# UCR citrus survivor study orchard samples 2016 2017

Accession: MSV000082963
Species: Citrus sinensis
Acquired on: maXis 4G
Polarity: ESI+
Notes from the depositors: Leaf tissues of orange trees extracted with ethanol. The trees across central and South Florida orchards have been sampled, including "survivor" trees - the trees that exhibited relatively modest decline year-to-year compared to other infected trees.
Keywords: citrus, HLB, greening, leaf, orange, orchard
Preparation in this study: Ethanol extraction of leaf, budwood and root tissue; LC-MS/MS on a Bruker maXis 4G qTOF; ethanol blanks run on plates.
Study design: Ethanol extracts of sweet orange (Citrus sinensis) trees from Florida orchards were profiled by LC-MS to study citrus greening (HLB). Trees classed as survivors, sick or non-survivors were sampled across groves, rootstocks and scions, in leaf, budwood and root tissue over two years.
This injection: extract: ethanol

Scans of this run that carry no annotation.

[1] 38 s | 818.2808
m/z (Th)	Abundance
163.0583	0.19
203.0208	0.26
286.0769	0.42
289.0918	0.23
409.1008	0.35
410.1098	0.24
419.0732	0.26
419.1365	1.00
420.1336	0.23
571.1611	0.39

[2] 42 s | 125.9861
m/z (Th)	Abundance
84.9593	1.00
102.9692	0.09
120.9888	0.08
125.9846	0.07

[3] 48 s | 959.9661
m/z (Th)	Abundance
203.1763	0.08
657.9686	0.11
677.9752	0.15
718.5078	0.09
776.6655	0.09
789.9848	0.14
922.0027	0.54
957.8954	0.09
957.9857	0.39
959.9689	1.00

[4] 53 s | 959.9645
m/z (Th)	Abundance
498.4866	0.09
672.7216	0.11
677.9816	0.12
785.0755	0.09
789.9817	0.11
842.2908	0.11
922.0044	0.83
941.4897	0.10
957.9923	0.32
959.9656	1.00

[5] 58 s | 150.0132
m/z (Th)	Abundance
84.9579	0.14
105.0298	0.11
113.9640	0.12
121.0247	0.13
132.0000	0.12
146.0094	0.06
150.0147	1.00

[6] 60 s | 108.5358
m/z (Th)	Abundance
87.0037	1.00
95.0098	0.26
96.0096	0.62
96.8950	0.23
98.8869	0.15

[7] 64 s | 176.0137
m/z (Th)	Abundance
84.9591	0.22
124.9927	0.31
135.9458	0.25
147.0185	0.29
149.0119	0.29
152.9566	0.21
156.9593	0.47
157.9899	0.55
158.9593	0.27
176.0113	1.00

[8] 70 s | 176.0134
m/z (Th)	Abundance
106.9926	0.49
117.8615	0.42
131.0672	0.48
147.0429	0.48
152.9967	0.49
156.9659	0.91
160.0023	0.47
162.0145	0.43
170.9626	0.67
176.0116	1.00

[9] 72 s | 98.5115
m/z (Th)	Abundance
86.0064	0.18
87.0030	1.00
90.9464	0.19
96.0075	0.22

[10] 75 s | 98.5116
m/z (Th)	Abundance
87.0042	1.00
95.0108	0.13
96.0122	0.26

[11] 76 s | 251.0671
m/z (Th)	Abundance
135.0201	0.19
173.9674	0.13
198.9173	0.13
201.0465	0.13
208.9319	0.18
216.9283	0.15
227.0654	0.14
229.0354	0.14
234.9512	0.98
251.0648	1.00

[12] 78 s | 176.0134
m/z (Th)	Abundance
98.0105	0.47
117.0341	0.32
122.0436	0.39
138.9551	0.46
146.9932	0.36
158.0005	0.68
165.0753	0.54
170.9604	0.37
174.0264	0.47
176.0152	1.00

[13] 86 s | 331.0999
m/z (Th)	Abundance
101.0203	0.11
102.9681	0.12
105.0335	0.76
107.0410	0.10
149.0579	0.33
150.0932	0.10
169.0492	0.18
248.9839	0.11
297.0554	0.15
331.0956	1.00

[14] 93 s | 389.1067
m/z (Th)	Abundance
137.0616	0.08
145.0264	0.17
146.0307	0.06
147.0293	0.07
165.0574	0.14
177.0549	1.00
178.0600	0.09
207.0609	0.09
231.0628	0.09
249.0744	0.09

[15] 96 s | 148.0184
m/z (Th)	Abundance
78.0463	1.00
84.9626	0.65
105.9564	0.53
106.9927	0.47
121.0272	0.49
124.0527	0.59
125.9617	0.53
134.0378	0.75
135.0446	0.63
148.0198	0.90

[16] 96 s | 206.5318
m/z (Th)	Abundance
105.0335	1.00
106.0387	0.12
107.0372	0.12
110.9747	0.09
125.9889	0.13
146.0361	0.09
158.9958	0.33
174.9961	0.16
177.0092	0.11
193.0023	0.10

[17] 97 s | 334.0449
m/z (Th)	Abundance
77.0378	0.06
105.0324	1.00
106.0386	0.09
149.0596	0.07
197.0113	0.07
215.0237	0.09
239.0078	0.05
267.0023	0.07
279.0448	0.05
297.0634	0.28

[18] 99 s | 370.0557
m/z (Th)	Abundance
145.0249	0.65
177.0540	1.00
178.0594	0.19
231.0886	0.16
237.0269	0.21
239.0235	0.19
249.0595	0.13
265.9536	0.13
342.6879	0.15
353.0140	0.16

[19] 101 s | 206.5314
m/z (Th)	Abundance
77.0415	0.09
95.0512	0.09
105.0333	1.00
125.9842	0.07
134.9884	0.08
142.9991	0.07
170.0043	0.10
171.0050	0.08
189.0960	0.08
195.0261	0.08

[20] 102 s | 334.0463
m/z (Th)	Abundance
105.0328	1.00
123.0448	0.10
149.0586	0.07
195.0642	0.06
267.0087	0.07
279.0480	0.11
280.0472	0.06
297.0316	0.08
297.0590	0.17
298.0578	0.07

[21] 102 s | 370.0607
m/z (Th)	Abundance
117.0361	0.21
147.0447	0.62
177.0548	1.00
178.0558	0.22
182.0217	0.19
215.1412	0.29
237.0291	0.18
239.0350	0.24
334.0542	0.19
364.0104	0.19

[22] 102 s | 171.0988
m/z (Th)	Abundance
78.9922	0.05
97.0103	0.05
120.0272	0.07
125.0215	0.04
130.0091	0.10
147.9927	0.05
148.0190	0.37
148.9784	0.04
150.0125	0.23
171.0992	1.00

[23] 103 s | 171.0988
m/z (Th)	Abundance
102.9672	0.09
120.0231	0.08
138.0505	0.06
142.0518	0.05
143.9956	0.15
148.0163	0.23
149.0252	0.06
150.0133	0.05
162.9915	0.06
171.0983	1.00

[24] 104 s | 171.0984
m/z (Th)	Abundance
101.0239	0.08
130.0083	0.27
132.0017	0.09
133.9816	0.06
143.9959	0.09
148.0170	0.31
150.0140	0.11
153.0521	0.06
162.0012	0.08
171.0978	1.00

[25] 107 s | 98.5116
m/z (Th)	Abundance
87.0027	0.98
88.0229	0.28
93.0324	0.23
95.8771	0.15
96.0072	1.00

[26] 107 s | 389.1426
m/z (Th)	Abundance
114.0543	0.07
118.8360	0.07
145.0290	0.13
146.0306	0.08
177.0543	1.00
207.0648	0.18
303.0186	0.07
303.1080	0.29
371.2927	0.07
389.1480	0.54

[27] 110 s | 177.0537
m/z (Th)	Abundance
117.0341	0.19
118.0339	0.08
145.0270	0.42
145.0555	0.07
148.9774	0.09
149.0555	0.15
149.0799	0.08
150.0145	0.16
157.9985	0.09
177.0524	1.00

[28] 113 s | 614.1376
m/z (Th)	Abundance
200.0885	0.34
338.0912	0.37
343.1338	0.37
381.8958	0.35
459.0623	0.44
509.1122	0.48
581.1236	0.35
595.1764	0.35
599.1418	1.00
612.2336	0.44

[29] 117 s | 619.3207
m/z (Th)	Abundance
215.0664	0.14
245.1309	0.20
325.0723	0.16
337.0706	0.30
354.0974	0.24
355.0731	0.19
367.0824	0.20
385.0936	0.14
601.3090	0.37
619.3260	1.00

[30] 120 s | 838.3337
m/z (Th)	Abundance
197.1061	0.05
217.0922	0.05
225.0932	0.06
388.1598	0.06
691.2711	0.05
810.3303	0.11
820.3285	0.08
821.3272	0.08
836.0348	0.06
838.3373	1.00
